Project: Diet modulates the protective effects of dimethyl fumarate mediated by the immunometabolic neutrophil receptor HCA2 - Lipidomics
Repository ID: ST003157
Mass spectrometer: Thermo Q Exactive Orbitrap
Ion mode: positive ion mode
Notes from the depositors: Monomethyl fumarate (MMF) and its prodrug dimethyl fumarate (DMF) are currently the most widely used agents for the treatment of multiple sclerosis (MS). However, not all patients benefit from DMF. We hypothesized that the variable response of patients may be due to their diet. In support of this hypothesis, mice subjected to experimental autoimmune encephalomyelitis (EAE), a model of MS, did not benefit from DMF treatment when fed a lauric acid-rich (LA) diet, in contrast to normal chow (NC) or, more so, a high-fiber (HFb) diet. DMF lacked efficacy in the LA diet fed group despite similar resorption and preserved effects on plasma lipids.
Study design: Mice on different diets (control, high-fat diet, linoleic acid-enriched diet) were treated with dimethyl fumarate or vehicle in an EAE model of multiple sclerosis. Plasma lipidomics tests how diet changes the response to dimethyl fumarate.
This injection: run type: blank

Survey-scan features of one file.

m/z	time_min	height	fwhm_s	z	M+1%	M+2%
858.839	36.44	2.1e4	13	-	-	-
1101.032	36.46	2.6e4	31	-	-	-
915.827	36.46	2.6e4	39	-	-	-
600.468	36.46	2.6e4	60	-	-	-
954.752	36.46	2.5e4	27	-	-	-
884.825	36.46	2.4e4	11	-	-	-
881.833	36.46	2.3e4	12	-	-	-
1104.747	36.46	2.3e4	12	-	-	-
1033.044	36.46	2.0e4	11	-	-	-
1019.835	36.49	3.1e4	41	-	-	-
954.835	36.49	2.6e4	13	-	-	-
551.547	36.49	2.3e4	14	-	-	-
908.861	36.49	2.1e4	17	-	-	-
692.918	36.49	2.0e4	30	-	-	-
566.538	36.49	1.9e4	12	-	-	-
882.760	36.49	1.7e4	19	-	-	-
749.776	36.51	4.6e4	283	-	-	-
659.614	36.51	4.1e4	510	-	-	-
394.301	36.51	3.0e4	838	-	-	-
582.496	36.51	2.4e4	47	-	-	-
879.740	36.51	2.2e4	10	-	-	-
721.650	36.51	2.2e4	7	-	-	-
944.991	36.51	2.0e4	9	-	-	-
619.621	36.51	1.9e4	38	-	-	-
497.493	36.51	1.7e4	13	-	-	-
509.957	36.53	3.5e4	15	-	-	-
666.590	36.53	2.4e4	18	-	-	-
494.850	36.53	2.3e4	14	-	-	-
591.589	36.53	2.1e4	9	-	-	-
774.797	36.55	2.4e4	30	-	-	-
504.885	36.55	2.2e4	25	-	-	-
850.786	36.55	2.2e4	43	-	-	-
1019.028	36.55	1.9e4	13	-	-	-
916.959	36.55	1.9e4	8	-	-	-
371.315	36.55	1.8e4	8	-	-	-
607.609	36.55	1.8e4	7	-	-	-
678.693	36.57	4.1e4	345	-	-	-
623.636	36.57	3.1e4	193	-	-	-
526.431	36.57	2.5e4	17	-	-	-
589.535	36.57	2.1e4	11	-	-	-
